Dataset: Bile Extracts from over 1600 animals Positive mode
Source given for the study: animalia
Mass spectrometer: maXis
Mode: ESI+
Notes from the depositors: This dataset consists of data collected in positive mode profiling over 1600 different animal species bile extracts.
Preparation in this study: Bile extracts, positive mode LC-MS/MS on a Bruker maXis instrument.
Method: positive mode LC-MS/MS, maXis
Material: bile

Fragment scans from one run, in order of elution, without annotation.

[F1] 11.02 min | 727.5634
mz,intensity
727.5668,57
712.5711,3
711.5676,4
686.4460,3
685.4380,6
361.2279,8
360.2227,26
359.2187,100
344.2232,4
343.2248,16

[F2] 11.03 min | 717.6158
mz,intensity
370.3519,28
369.3517,100
243.2033,21
229.1861,18
226.9535,53
175.1485,21
161.1303,24
159.1173,19
158.9649,26
147.1137,27

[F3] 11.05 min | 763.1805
mz,intensity
763.1803,100
760.6126,11
360.0213,9
359.2140,14
299.0670,18
226.9526,42
216.9261,9
200.9507,12
184.0718,23
158.9602,9

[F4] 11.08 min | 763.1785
mz,intensity
763.1746,100
760.5958,19
371.2485,13
361.0317,12
301.0603,11
300.0616,17
299.0556,35
226.9476,25
216.9213,12
167.0586,11

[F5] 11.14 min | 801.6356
mz,intensity
801.6458,36
799.6293,42
433.2982,27
405.2630,39
401.2628,11
387.2489,12
369.2454,9
362.9265,11
227.9555,9
226.9524,100

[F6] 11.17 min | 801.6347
mz,intensity
799.6343,36
799.5809,28
433.2927,33
419.2460,17
406.2495,13
405.2618,65
369.2440,17
362.9221,16
226.9510,100
158.9610,16

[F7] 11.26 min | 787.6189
mz,intensity
787.6157,100
785.5917,19
420.2735,15
419.2675,64
417.2528,25
405.2611,16
373.2383,11
319.1898,18
318.1734,12
226.9481,23

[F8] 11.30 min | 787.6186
mz,intensity
787.6171,100
785.6107,19
420.2751,8
419.2729,49
417.2625,20
341.2059,11
319.1868,8
243.9405,11
226.9478,23
158.9624,10

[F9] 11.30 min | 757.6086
mz,intensity
757.6101,71
755.5760,38
739.5797,24
389.2677,32
387.2597,11
372.2525,18
371.2545,100
226.9427,22
216.9247,11
184.0746,21

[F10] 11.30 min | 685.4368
mz,intensity
685.4302,100
683.5759,6
682.6588,6
682.4241,5
369.3488,8
320.2179,6
319.1910,6
317.1600,7
226.9467,17
158.9635,6

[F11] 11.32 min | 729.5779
mz,intensity
729.5695,36
727.5549,40
727.4656,13
686.4413,20
685.4351,28
361.2307,13
360.2246,17
359.2149,100
343.2193,32
226.9440,13

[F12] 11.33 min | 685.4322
mz,intensity
685.4310,100
683.6115,6
683.5511,16
329.1486,6
319.2184,5
318.2016,7
276.9458,6
226.9498,18
218.0940,6
158.9657,8

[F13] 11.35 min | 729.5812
mz,intensity
727.5708,63
727.5099,19
687.4406,12
686.4366,22
685.4372,35
361.2380,24
360.2216,18
359.2200,100
343.2274,29
226.9383,11

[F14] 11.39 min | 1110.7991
mz,intensity
702.8419,9
634.8801,24
566.9023,17
566.8282,9
498.8915,25
431.9257,9
430.9149,83
362.9248,55
226.9525,100
158.9655,18

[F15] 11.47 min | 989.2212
mz,intensity
989.2148,83
987.2152,100
498.8954,7
448.9503,5
447.8712,6
430.9020,6
362.9246,5
355.0687,5
312.0432,6
226.9447,26

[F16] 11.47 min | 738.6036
mz,intensity
672.6098,14
671.6207,56
670.6096,100
670.5181,14
373.2357,29
371.2503,9
359.2194,18
226.9474,47
158.9655,22
147.1112,9

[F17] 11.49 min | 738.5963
mz,intensity
672.6191,16
671.6138,57
670.6125,100
670.5079,8
373.2308,45
359.2169,13
343.2306,10
226.9543,52
226.9132,9
158.9658,15

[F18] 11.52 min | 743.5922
mz,intensity
743.5854,66
741.5840,59
375.2469,21
373.2322,67
359.2219,24
344.2288,15
343.2222,100
336.9305,14
226.9556,16
200.9543,43

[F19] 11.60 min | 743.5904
mz,intensity
743.5925,95
741.5691,22
377.2227,13
375.2502,15
374.2321,11
373.2320,44
359.2093,15
344.2199,16
343.2232,100
200.9495,18

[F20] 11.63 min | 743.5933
mz,intensity
743.5931,92
741.5770,27
711.5681,14
375.2455,19
373.2313,29
359.2153,9
344.2245,20
343.2220,100
226.9508,11
200.9502,17

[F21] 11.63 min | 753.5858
mz,intensity
751.6558,8
389.2620,29
388.2531,26
387.2460,100
387.1726,9
375.2538,11
371.2575,24
343.2229,17
226.9597,12
226.9402,12

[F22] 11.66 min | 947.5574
mz,intensity
743.5986,12
540.8757,9
362.9199,9
336.9214,12
270.9596,12
269.9888,8
226.9481,100
200.9533,18
158.9630,64
158.9409,9

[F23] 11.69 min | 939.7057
mz,intensity
939.7059,22
770.6118,21
769.6211,29
743.5867,20
742.5494,27
741.5637,43
430.9131,21
362.9193,24
294.9396,19
226.9529,100

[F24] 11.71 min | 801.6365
mz,intensity
801.6385,85
799.6123,23
435.2941,10
434.2864,13
433.2907,47
369.2375,18
369.2078,18
362.9204,14
226.9498,100
158.9663,11

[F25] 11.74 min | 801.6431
mz,intensity
801.6385,100
799.6313,15
434.2920,11
433.2918,38
419.2843,9
401.2494,17
370.2349,10
369.2399,26
226.9509,66
158.9693,9

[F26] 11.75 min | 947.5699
mz,intensity
881.7797,10
743.5939,23
404.9222,16
362.9337,11
336.9280,17
270.9738,12
227.9421,13
226.9537,100
200.9561,19
158.9656,76

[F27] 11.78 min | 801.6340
mz,intensity
801.6376,100
799.6196,9
434.2894,15
433.2906,46
430.9059,5
401.2659,30
370.2316,8
369.2354,30
369.1838,5
226.9467,27

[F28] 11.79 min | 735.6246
mz,intensity
369.3488,16
349.2766,9
349.2467,12
259.2354,8
226.9495,100
215.1720,9
184.0722,15
158.9678,18
149.1310,13
147.1154,16

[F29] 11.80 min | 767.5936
mz,intensity
767.6040,5
389.2609,5
387.2509,7
387.2303,7
362.9155,11
294.9408,7
227.9523,6
226.9488,100
226.8875,5
158.9635,14

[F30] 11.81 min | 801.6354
mz,intensity
801.6321,100
799.6300,3
434.2914,9
433.2856,38
402.2609,4
401.2643,22
370.2415,10
369.2358,37
226.9503,16
158.9629,3

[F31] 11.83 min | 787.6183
mz,intensity
787.6235,100
785.6071,20
419.2762,34
417.2497,13
405.2573,16
387.2468,38
369.2380,11
243.9322,16
226.9507,48
184.0748,22

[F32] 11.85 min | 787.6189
mz,intensity
787.6107,100
419.2723,51
387.2505,24
379.9139,17
369.2161,15
362.9229,20
243.9306,23
226.9492,81
184.0657,24
158.9577,19

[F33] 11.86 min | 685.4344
mz,intensity
685.4332,100
683.6276,8
682.7133,6
369.3408,19
349.1934,6
324.3182,6
226.9538,14
226.9235,8
215.0006,7
135.1185,6

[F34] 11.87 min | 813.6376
mz,intensity
813.6362,100
744.5999,18
743.5989,30
433.2917,58
401.2664,24
369.2352,42
343.2225,28
336.9279,21
270.9726,23
200.9484,19

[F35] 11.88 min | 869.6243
mz,intensity
802.6317,56
801.6386,100
433.2960,20
433.2656,11
430.9111,18
401.2688,11
369.3564,12
369.2405,13
362.9309,14
226.9504,65

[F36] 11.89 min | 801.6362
mz,intensity
801.6349,100
769.6066,1
435.2932,1
434.2943,11
433.2893,37
402.2679,5
401.2645,17
370.2415,9
369.2372,35
226.9503,3

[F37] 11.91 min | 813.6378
mz,intensity
813.6418,100
744.5825,14
743.5871,25
433.2944,31
401.2640,12
369.2409,44
343.2234,11
270.9752,16
226.9520,24
200.9506,13

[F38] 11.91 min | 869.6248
mz,intensity
803.6459,20
802.6453,42
801.6356,100
801.5522,22
433.3006,18
430.9030,10
369.2397,21
362.9333,12
226.9481,31
158.9622,8

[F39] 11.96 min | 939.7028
mz,intensity
803.6348,22
802.6360,100
801.6378,92
770.6255,27
769.6110,44
741.5726,41
430.9149,20
369.2357,28
362.9210,24
226.9478,49

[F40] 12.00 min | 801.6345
mz,intensity
801.6356,100
769.6049,1
435.3012,1
434.2946,8
433.2901,31
402.2667,3
401.2617,12
371.2472,2
370.2428,7
369.2376,28

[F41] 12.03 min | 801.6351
mz,intensity
801.6351,100
769.6112,1
435.2921,1
434.2934,8
433.2906,30
402.2670,4
401.2646,12
370.2413,6
369.2378,25
226.9521,1

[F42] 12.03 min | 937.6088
mz,intensity
803.6486,15
802.6386,62
802.5296,21
801.6364,100
769.6075,25
430.9146,15
401.2813,15
369.2351,21
362.9220,39
226.9510,81

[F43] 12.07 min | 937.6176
mz,intensity
802.6417,60
802.5714,17
801.6384,100
769.6145,21
741.5803,28
433.2875,31
430.9149,26
369.2454,24
362.9250,21
226.9521,88

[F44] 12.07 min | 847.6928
mz,intensity
716.6057,21
715.5970,28
370.3505,35
369.3511,100
367.3365,14
259.2368,15
226.9509,26
161.1274,14
158.9646,17
147.1152,17

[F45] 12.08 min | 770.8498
mz,intensity
430.9153,5
405.2599,3
373.2276,2
371.2555,5
362.9240,11
294.9396,8
243.9319,2
226.9506,100
200.9422,2
158.9646,18

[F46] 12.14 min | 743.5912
mz,intensity
743.5890,99
376.2519,9
375.2441,48
359.2158,8
344.2217,23
343.2213,100
336.9291,8
226.9483,8
200.9502,27
184.0718,8

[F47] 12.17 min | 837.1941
mz,intensity
837.1952,100
834.5182,9
833.5259,7
776.5792,8
498.9033,18
430.9133,38
362.9211,44
294.9328,20
239.0939,7
226.9505,93

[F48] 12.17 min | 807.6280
mz,intensity
807.6258,26
803.6403,35
748.5558,83
746.5441,29
625.5580,28
624.5669,95
622.5504,42
226.9523,39
184.0726,100
146.9825,36

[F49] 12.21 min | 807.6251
mz,intensity
807.6217,44
749.5575,44
748.5593,75
625.5718,50
624.5623,100
622.5438,59
226.9485,66
200.9529,35
184.0710,89
146.9806,53

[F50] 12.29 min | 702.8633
mz,intensity
430.9147,4
362.9233,7
294.9382,4
227.9564,3
226.9500,90
185.0744,5
184.0723,100
158.9637,14

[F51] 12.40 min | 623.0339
mz,intensity
623.0316,81
558.0106,20
541.0104,16
540.0072,100
477.9887,34
475.9951,15
455.9840,30
415.9756,12
413.9706,17
393.9621,21

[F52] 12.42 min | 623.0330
mz,intensity
623.0297,89
558.0146,33
540.0038,100
477.9890,40
475.9883,16
455.9890,22
415.9677,13
413.9793,13
393.9709,27
331.9558,14

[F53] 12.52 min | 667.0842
mz,intensity
623.0391,18
622.9832,10
622.0310,100
621.9346,8
540.0138,6
539.9802,5
505.3407,4
289.9303,3
274.9170,3
225.0416,4

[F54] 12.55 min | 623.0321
mz,intensity
623.0328,89
558.0180,34
541.0109,10
540.0067,100
477.9902,42
475.9930,26
455.9868,22
415.9718,16
413.9751,13
393.9707,24

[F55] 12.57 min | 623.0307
mz,intensity
623.0327,89
558.0144,29
541.0061,13
540.0071,100
477.9858,36
475.9909,21
455.9893,21
415.9732,14
413.9769,17
393.9708,24

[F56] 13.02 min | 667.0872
mz,intensity
623.0463,14
622.9516,6
622.0323,100
621.8825,10
540.0016,10
477.9874,8
422.8573,5
357.0870,6
351.8074,6
338.8494,6

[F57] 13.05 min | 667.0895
mz,intensity
623.0297,13
622.9905,7
622.0305,100
621.9316,7
539.9949,14
359.0322,5
329.9749,5
151.0409,5

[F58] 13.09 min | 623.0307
mz,intensity
623.0329,94
558.0165,37
540.0054,100
477.9862,39
475.9915,23
455.9846,23
415.9703,14
413.9758,17
393.9711,24
331.9536,12

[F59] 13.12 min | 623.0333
mz,intensity
623.0317,93
558.0156,34
541.0108,14
540.0052,100
477.9890,34
475.9916,23
455.9890,17
415.9714,13
413.9761,16
393.9702,25

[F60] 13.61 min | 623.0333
mz,intensity
623.0320,89
558.0168,34
540.0052,100
477.9894,39
475.9942,23
455.9861,20
415.9741,15
413.9774,17
393.9691,23
331.9540,13

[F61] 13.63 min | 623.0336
mz,intensity
623.0324,89
558.0164,28
540.0065,100
477.9914,38
475.9942,17
455.9854,20
415.9702,12
413.9775,16
393.9704,22
331.9535,12

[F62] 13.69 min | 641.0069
mz,intensity
622.0373,27
603.0214,55
602.0251,100
548.1475,27
518.0048,31
